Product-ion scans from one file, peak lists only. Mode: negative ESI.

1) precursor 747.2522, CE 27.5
	{59.013, 820}
	{88.987, 349}
	{133.029, 194}
	{161.024, 443}
	{523.161, 165}
	{526.148, 179}
	{569.168, 175}
	{596.191, 404}
	{597.199, 452}
	{601.232, 603}
	{602.234, 176}
	{612.185, 586}
	{631.238, 207}
	{655.204, 667}
	{656.208, 170}
	{672.207, 1000}
	{673.213, 310}
	{687.230, 315}

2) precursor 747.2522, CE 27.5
	{59.013, 1000}
	{473.184, 46}
	{512.133, 97}
	{526.148, 124}
	{601.195, 56}
	{614.202, 778}
	{615.204, 204}
	{646.191, 76}
	{687.228, 52}
	{747.251, 535}

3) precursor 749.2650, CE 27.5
	{85.028, 43}
	{113.023, 53}
	{133.029, 154}
	{134.037, 46}
	{135.044, 494}
	{161.023, 394}
	{179.034, 1000}
	{180.038, 47}
	{487.146, 118}
	{652.201, 124}

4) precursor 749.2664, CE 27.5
	{61.987, 58}
	{71.013, 50}
	{75.007, 61}
	{85.028, 53}
	{113.023, 79}
	{133.029, 290}
	{134.037, 45}
	{135.044, 480}
	{149.024, 55}
	{161.024, 648}
	{178.027, 41}
	{179.034, 1000}
	{180.038, 54}
	{487.145, 174}
	{652.200, 245}
	{749.262, 61}

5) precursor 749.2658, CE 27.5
	{71.013, 42}
	{85.028, 42}
	{113.023, 70}
	{133.028, 186}
	{134.037, 45}
	{135.044, 583}
	{161.023, 428}
	{179.034, 1000}
	{180.037, 54}
	{487.145, 111}
	{652.200, 105}

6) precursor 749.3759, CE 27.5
	{61.987, 1000}
	{501.322, 220}
	{502.326, 42}
	{705.385, 248}
	{706.388, 70}

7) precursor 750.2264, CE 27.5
	{59.013, 67}
	{61.987, 1000}

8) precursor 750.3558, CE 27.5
	{61.987, 1000}

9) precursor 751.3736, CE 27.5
	{75.007, 1000}
	{207.102, 42}
	{211.134, 50}
	{223.134, 156}
	{291.196, 59}
	{397.135, 77}

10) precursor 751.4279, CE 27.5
	{59.013, 100}
	{71.013, 68}
	{89.023, 45}
	{101.023, 57}
	{111.080, 88}
	{195.138, 107}
	{197.118, 360}
	{205.123, 96}
	{207.102, 59}
	{211.134, 69}
	{223.133, 1000}
	{224.137, 77}
	{235.082, 48}
	{253.093, 218}
	{291.197, 234}
	{309.207, 712}
	{310.211, 80}
	{459.224, 76}

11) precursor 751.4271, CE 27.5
	{59.013, 76}
	{71.013, 53}
	{101.023, 42}
	{125.096, 48}
	{167.107, 42}
	{171.102, 102}
	{185.117, 56}
	{195.138, 101}
	{205.123, 107}
	{211.133, 606}
	{223.133, 1000}
	{224.137, 63}
	{235.082, 49}
	{253.093, 107}
	{291.197, 515}
	{292.199, 59}
	{459.223, 116}
	{527.285, 65}

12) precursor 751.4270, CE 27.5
	{59.013, 72}
	{71.013, 55}
	{111.080, 67}
	{179.143, 41}
	{195.139, 111}
	{197.118, 346}
	{205.123, 108}
	{211.133, 52}
	{223.134, 1000}
	{224.137, 68}
	{235.082, 42}
	{253.093, 168}
	{291.197, 199}
	{309.207, 539}
	{310.210, 66}
	{459.224, 83}

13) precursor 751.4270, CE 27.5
	{59.012, 52}
	{71.012, 49}
	{101.023, 40}
	{111.080, 52}
	{195.138, 99}
	{197.118, 282}
	{205.123, 107}
	{211.133, 40}
	{223.133, 1000}
	{224.137, 74}
	{235.082, 74}
	{253.093, 161}
	{291.197, 108}
	{309.207, 414}
	{310.211, 40}
	{459.224, 128}

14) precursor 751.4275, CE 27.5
	{59.012, 138}
	{71.012, 141}
	{83.049, 81}
	{85.028, 71}
	{101.023, 91}
	{177.128, 109}
	{195.139, 229}
	{211.133, 97}
	{221.118, 608}
	{223.134, 647}
	{239.129, 1000}
	{253.093, 288}
	{275.202, 75}
	{291.197, 491}
	{293.212, 928}
	{294.216, 81}
	{475.218, 132}
	{751.427, 111}

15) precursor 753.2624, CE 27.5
	{59.013, 94}
	{71.013, 106}
	{85.028, 71}
	{88.987, 46}
	{89.023, 51}
	{101.023, 44}
	{113.023, 118}
	{133.029, 365}
	{135.044, 69}
	{161.024, 1000}
	{753.260, 599}

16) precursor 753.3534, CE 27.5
	{61.987, 162}
	{90.985, 1000}

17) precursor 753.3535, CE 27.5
	{61.987, 258}
	{90.985, 1000}

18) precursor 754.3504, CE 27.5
	{61.987, 1000}
	{88.987, 72}

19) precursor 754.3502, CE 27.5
	{61.987, 1000}

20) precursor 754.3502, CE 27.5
	{61.987, 1000}

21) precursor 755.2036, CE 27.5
	{71.013, 189}
	{72.992, 45}
	{115.003, 456}
	{133.013, 1000}
	{135.044, 48}
	{161.023, 69}
	{179.034, 64}

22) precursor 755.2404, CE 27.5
	{59.013, 100}
	{71.013, 93}
	{85.028, 51}
	{89.023, 48}
	{101.023, 55}
	{108.021, 503}
	{109.029, 186}
	{113.023, 38}
	{133.013, 30}
	{151.039, 26}
	{152.011, 547}
	{153.018, 204}
	{315.072, 138}
	{755.240, 1000}

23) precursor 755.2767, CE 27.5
	{59.013, 62}
	{61.987, 56}
	{71.013, 96}
	{85.028, 72}
	{101.023, 62}
	{108.021, 622}
	{109.029, 231}
	{133.028, 64}
	{137.023, 405}
	{152.011, 665}
	{153.019, 270}
	{161.024, 103}
	{177.019, 296}
	{315.072, 1000}
	{316.075, 69}
	{339.072, 481}
	{383.062, 448}
	{401.073, 253}

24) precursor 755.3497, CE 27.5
	{59.013, 63}
	{60.992, 198}
	{88.987, 1000}
	{89.023, 155}
	{171.102, 65}
	{209.118, 49}
	{225.114, 42}
	{293.212, 61}

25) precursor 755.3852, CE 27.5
	{60.992, 175}
	{61.987, 99}
	{88.987, 1000}
	{89.023, 256}

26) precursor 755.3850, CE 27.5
	{60.992, 173}
	{61.987, 104}
	{88.987, 1000}
	{89.023, 155}
	{161.024, 64}
	{179.034, 41}

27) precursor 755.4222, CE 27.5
	{59.013, 46}
	{83.049, 47}
	{111.081, 40}
	{171.102, 42}
	{197.118, 192}
	{209.118, 1000}
	{210.121, 67}
	{227.129, 104}
	{253.093, 122}
	{291.197, 157}
	{309.207, 338}

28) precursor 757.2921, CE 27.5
	{59.013, 975}
	{61.987, 448}
	{71.013, 763}
	{89.023, 458}
	{93.033, 347}
	{101.023, 445}
	{121.065, 873}
	{137.023, 504}
	{165.055, 1000}
	{187.112, 577}
	{205.123, 438}
	{249.113, 432}
	{289.166, 474}
	{411.166, 388}
	{429.177, 434}
	{531.209, 544}
	{591.230, 528}
	{757.294, 769}

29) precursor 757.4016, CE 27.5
	{59.013, 1000}
	{71.013, 672}
	{72.992, 48}
	{85.028, 116}
	{89.023, 797}
	{95.013, 41}
	{101.023, 322}
	{113.023, 274}
	{119.034, 309}
	{131.034, 54}
	{143.034, 87}
	{161.045, 115}
	{179.055, 500}
	{517.317, 107}
	{535.328, 48}

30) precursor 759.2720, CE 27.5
	{137.023, 1000}
	{759.271, 115}

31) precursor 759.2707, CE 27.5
	{61.987, 148}
	{93.033, 495}
	{137.023, 1000}
	{138.027, 40}

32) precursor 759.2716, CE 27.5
	{71.013, 48}
	{89.023, 46}
	{93.033, 1000}
	{99.008, 110}
	{113.023, 56}
	{137.023, 597}
	{459.187, 83}
	{477.197, 159}
	{759.271, 125}

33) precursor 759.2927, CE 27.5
	{59.012, 148}
	{71.013, 238}
	{72.992, 107}
	{73.028, 86}
	{75.007, 328}
	{83.012, 42}
	{85.028, 100}
	{87.007, 32}
	{89.023, 73}
	{95.013, 44}
	{99.008, 113}
	{101.023, 178}
	{113.023, 158}
	{161.045, 43}
	{347.172, 93}
	{461.202, 107}
	{479.214, 136}
	{759.293, 1000}

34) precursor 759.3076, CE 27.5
	{60.992, 175}
	{88.987, 1000}

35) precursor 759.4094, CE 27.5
	{59.013, 94}
	{61.987, 198}
	{78.958, 1000}
	{96.968, 86}
	{152.995, 534}
	{197.116, 88}
	{209.118, 549}
	{211.133, 139}
	{227.128, 153}
	{235.081, 104}
	{253.092, 73}
	{277.217, 759}
	{293.211, 83}
	{295.226, 67}
	{311.222, 273}
	{447.214, 336}
	{448.220, 72}
	{465.226, 108}

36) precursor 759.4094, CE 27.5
	{61.987, 266}
	{78.958, 816}
	{113.023, 54}
	{121.144, 56}
	{152.995, 382}
	{171.102, 63}
	{209.118, 1000}
	{211.133, 85}
	{227.129, 146}
	{253.092, 61}
	{277.217, 590}
	{293.212, 109}
	{311.223, 189}
	{447.214, 224}

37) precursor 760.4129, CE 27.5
	{61.987, 1000}

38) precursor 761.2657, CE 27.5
	{59.013, 72}
	{71.013, 112}
	{85.028, 81}
	{88.987, 62}
	{108.021, 54}
	{113.023, 121}
	{133.029, 467}
	{135.044, 72}
	{137.023, 72}
	{152.010, 96}
	{161.024, 1000}
	{167.034, 149}
	{179.034, 57}
	{187.075, 55}
	{202.063, 67}
	{231.102, 65}
	{599.235, 91}
	{761.263, 433}

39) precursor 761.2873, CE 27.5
	{93.033, 462}
	{137.023, 1000}
	{761.287, 50}

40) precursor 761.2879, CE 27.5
	{137.023, 1000}
	{761.287, 91}

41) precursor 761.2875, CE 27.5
	{71.013, 43}
	{93.033, 1000}
	{101.023, 50}
	{113.024, 40}
	{137.023, 587}
	{461.203, 231}
	{479.213, 248}
	{623.255, 41}
	{761.288, 200}

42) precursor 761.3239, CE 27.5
	{59.013, 154}
	{71.013, 314}
	{72.992, 184}
	{73.028, 117}
	{83.024, 140}
	{85.028, 171}
	{99.008, 92}
	{101.023, 216}
	{113.023, 181}
	{137.024, 76}
	{137.060, 263}
	{208.037, 72}
	{211.061, 81}
	{223.061, 131}
	{347.171, 124}
	{461.203, 1000}
	{462.206, 132}
	{479.213, 424}

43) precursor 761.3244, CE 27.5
	{60.992, 176}
	{88.987, 1000}

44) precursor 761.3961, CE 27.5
	{59.013, 117}
	{61.987, 318}
	{71.012, 91}
	{88.987, 85}
	{89.023, 48}
	{101.023, 66}
	{135.044, 84}
	{161.024, 129}
	{179.034, 127}
	{195.138, 64}
	{205.123, 84}
	{209.118, 1000}
	{210.121, 50}
	{211.133, 47}
	{223.133, 760}
	{227.128, 171}
	{253.092, 90}
	{459.223, 102}

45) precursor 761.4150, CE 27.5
	{61.987, 71}
	{71.013, 100}
	{78.985, 88}
	{79.956, 146}
	{80.964, 883}
	{87.007, 48}
	{94.980, 200}
	{122.975, 50}
	{125.023, 47}
	{134.975, 73}
	{148.990, 66}
	{152.985, 67}
	{164.985, 158}
	{206.996, 45}
	{225.007, 230}
	{761.415, 1000}

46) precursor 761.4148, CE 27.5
	{71.012, 92}
	{78.985, 77}
	{79.956, 169}
	{80.964, 915}
	{94.980, 201}
	{106.980, 45}
	{122.975, 38}
	{134.975, 59}
	{148.990, 65}
	{152.985, 65}
	{164.985, 125}
	{225.007, 177}
	{761.414, 1000}

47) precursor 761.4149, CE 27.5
	{71.012, 73}
	{78.985, 63}
	{79.956, 129}
	{80.964, 750}
	{94.980, 167}
	{122.975, 34}
	{134.975, 55}
	{148.990, 66}
	{152.985, 70}
	{164.985, 135}
	{225.007, 206}
	{761.415, 1000}

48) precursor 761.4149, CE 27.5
	{71.013, 96}
	{78.985, 73}
	{79.956, 142}
	{80.964, 864}
	{85.028, 36}
	{94.980, 186}
	{122.975, 50}
	{134.975, 52}
	{148.991, 76}
	{152.985, 74}
	{164.985, 142}
	{206.996, 35}
	{225.007, 222}
	{761.415, 1000}

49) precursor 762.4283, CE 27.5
	{61.987, 1000}

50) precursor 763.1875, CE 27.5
	{70.081, 51}
	{78.958, 624}
	{96.959, 1000}
	{96.968, 844}
	{259.023, 127}

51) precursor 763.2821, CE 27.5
	{59.013, 92}
	{61.987, 44}
	{71.013, 86}
	{85.028, 77}
	{96.959, 69}
	{113.023, 98}
	{133.028, 365}
	{134.037, 98}
	{135.044, 249}
	{161.024, 1000}
	{178.026, 64}
	{179.034, 393}
	{193.050, 150}
	{201.055, 135}
	{202.063, 56}
	{584.345, 81}
	{731.255, 355}
	{732.258, 97}

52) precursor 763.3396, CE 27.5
	{60.992, 169}
	{88.987, 1000}
	{89.023, 41}
	{135.044, 81}
	{161.024, 79}
	{179.034, 143}

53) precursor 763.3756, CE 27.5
	{59.013, 171}
	{61.987, 480}
	{71.012, 125}
	{83.049, 87}
	{88.987, 125}
	{89.023, 86}
	{109.065, 218}
	{134.036, 95}
	{161.024, 112}
	{163.112, 158}
	{193.050, 219}
	{207.102, 561}
	{209.118, 1000}
	{225.113, 228}
	{227.129, 168}
	{635.306, 201}
	{653.319, 149}
	{671.329, 254}

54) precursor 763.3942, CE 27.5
	{71.013, 82}
	{78.985, 61}
	{79.956, 138}
	{80.964, 792}
	{85.028, 33}
	{87.008, 32}
	{94.980, 160}
	{106.980, 32}
	{125.023, 33}
	{134.975, 59}
	{148.990, 71}
	{152.985, 59}
	{164.985, 122}
	{225.007, 209}
	{763.394, 1000}

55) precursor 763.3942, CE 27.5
	{71.013, 66}
	{78.985, 59}
	{79.956, 141}
	{80.964, 743}
	{85.028, 30}
	{87.007, 32}
	{94.980, 164}
	{106.980, 36}
	{134.975, 49}
	{148.991, 56}
	{152.985, 43}
	{164.985, 82}
	{225.007, 113}
	{763.394, 1000}

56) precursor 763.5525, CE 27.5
	{61.987, 93}
	{78.958, 66}
	{121.101, 51}
	{185.117, 43}
	{291.197, 499}
	{292.202, 60}
	{453.336, 51}
	{471.347, 1000}
	{472.351, 190}

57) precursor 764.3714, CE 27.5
	{61.987, 1000}

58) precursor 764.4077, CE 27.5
	{59.013, 572}
	{61.987, 189}
	{71.013, 492}
	{85.028, 150}
	{89.023, 246}
	{101.023, 268}
	{113.023, 176}
	{119.034, 69}
	{133.028, 60}
	{135.044, 60}
	{158.118, 77}
	{161.023, 123}
	{179.034, 72}
	{517.317, 84}
	{584.344, 1000}
	{585.347, 172}
	{721.380, 182}
	{764.407, 545}

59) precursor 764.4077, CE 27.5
	{59.013, 572}
	{61.987, 189}
	{71.013, 492}
	{85.028, 150}
	{89.023, 246}
	{101.023, 268}
	{113.023, 176}
	{119.034, 69}
	{133.028, 60}
	{135.044, 60}
	{158.118, 77}
	{161.023, 123}
	{179.034, 72}
	{517.317, 84}
	{584.344, 1000}
	{585.347, 172}
	{721.380, 182}
	{764.407, 545}

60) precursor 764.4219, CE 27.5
	{59.012, 72}
	{61.987, 166}
	{71.013, 46}
	{78.958, 52}
	{96.959, 1000}
	{98.024, 558}
	{98.955, 63}
	{99.008, 111}
	{99.019, 103}
	{503.336, 71}
	{542.349, 253}
	{543.350, 50}

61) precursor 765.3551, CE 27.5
	{60.992, 165}
	{88.987, 1000}
	{89.023, 194}

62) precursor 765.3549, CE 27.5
	{60.992, 174}
	{88.987, 1000}
	{89.023, 101}

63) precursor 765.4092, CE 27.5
	{59.013, 114}
	{61.987, 168}
	{71.013, 89}
	{85.028, 44}
	{99.008, 122}
	{101.023, 63}
	{113.023, 53}
	{133.029, 78}
	{135.044, 49}
	{161.024, 128}
	{179.034, 76}
	{485.328, 85}
	{503.338, 1000}
	{504.342, 173}
	{585.347, 86}
	{733.262, 55}
	{765.408, 83}

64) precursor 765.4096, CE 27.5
	{59.013, 1000}
	{61.987, 890}
	{71.013, 84}
	{89.023, 50}
	{96.959, 43}
	{101.023, 40}
	{113.023, 46}
	{133.029, 63}
	{135.044, 45}
	{137.023, 150}
	{161.024, 80}
	{177.018, 42}
	{179.034, 77}
	{209.118, 205}
	{439.321, 144}
	{663.375, 78}
	{705.385, 237}
	{706.382, 55}

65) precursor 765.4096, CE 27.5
	{71.013, 95}
	{78.985, 71}
	{79.956, 161}
	{80.964, 895}
	{94.980, 198}
	{122.975, 39}
	{134.975, 61}
	{148.990, 79}
	{152.985, 83}
	{164.985, 163}
	{206.996, 38}
	{225.007, 281}
	{765.409, 1000}

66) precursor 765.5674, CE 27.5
	{171.101, 48}
	{195.139, 41}
	{223.134, 117}
	{275.201, 102}
	{293.212, 168}
	{391.300, 44}
	{405.316, 41}
	{407.332, 81}
	{451.322, 99}
	{453.337, 515}
	{454.341, 74}
	{471.348, 1000}
	{472.351, 161}

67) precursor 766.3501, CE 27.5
	{61.987, 1000}

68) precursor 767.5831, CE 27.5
	{61.987, 90}
	{171.102, 142}
	{277.217, 196}
	{295.228, 628}
	{296.232, 55}
	{471.348, 1000}
	{472.351, 163}

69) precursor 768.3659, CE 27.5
	{61.987, 1000}

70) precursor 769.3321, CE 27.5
	{59.012, 140}
	{61.987, 1000}
	{71.013, 139}
	{78.985, 60}
	{79.956, 132}
	{80.964, 714}
	{85.028, 63}
	{94.980, 157}
	{96.959, 74}
	{101.023, 67}
	{113.024, 46}
	{134.975, 45}
	{148.990, 60}
	{152.985, 62}
	{164.985, 124}
	{209.118, 52}
	{225.007, 227}
	{769.331, 987}

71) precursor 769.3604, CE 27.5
	{60.992, 171}
	{61.987, 239}
	{88.987, 1000}
	{120.995, 226}
	{607.328, 71}

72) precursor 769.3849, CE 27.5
	{58.995, 246}
	{59.013, 106}
	{61.987, 479}
	{71.013, 149}
	{73.028, 41}
	{85.028, 74}
	{87.008, 141}
	{89.023, 44}
	{101.023, 88}
	{102.985, 1000}
	{113.023, 69}
	{161.045, 57}
	{249.061, 46}
	{283.049, 1000}
	{284.053, 59}
	{769.389, 228}

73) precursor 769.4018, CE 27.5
	{59.013, 89}
	{61.987, 49}
	{69.033, 47}
	{71.013, 84}
	{101.023, 59}
	{111.080, 45}
	{171.101, 76}
	{179.107, 79}
	{197.118, 829}
	{198.121, 40}
	{209.118, 68}
	{211.134, 40}
	{223.134, 82}
	{253.092, 58}
	{291.197, 55}
	{309.207, 59}
	{327.217, 71}
	{769.402, 1000}

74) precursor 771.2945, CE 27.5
	{59.013, 577}
	{71.013, 273}
	{72.992, 56}
	{73.028, 140}
	{75.007, 570}
	{85.028, 107}
	{89.023, 210}
	{95.013, 53}
	{99.008, 520}
	{101.023, 139}
	{113.023, 239}
	{121.101, 57}
	{131.034, 49}
	{149.045, 78}
	{161.045, 70}
	{191.055, 83}
	{477.196, 53}
	{771.293, 1000}

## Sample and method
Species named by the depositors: Catalpa ovata
Acquired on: Q Exactive
Dataset: Reference metabolome of Catalpa ovata, several tissues, redundant spectra removed
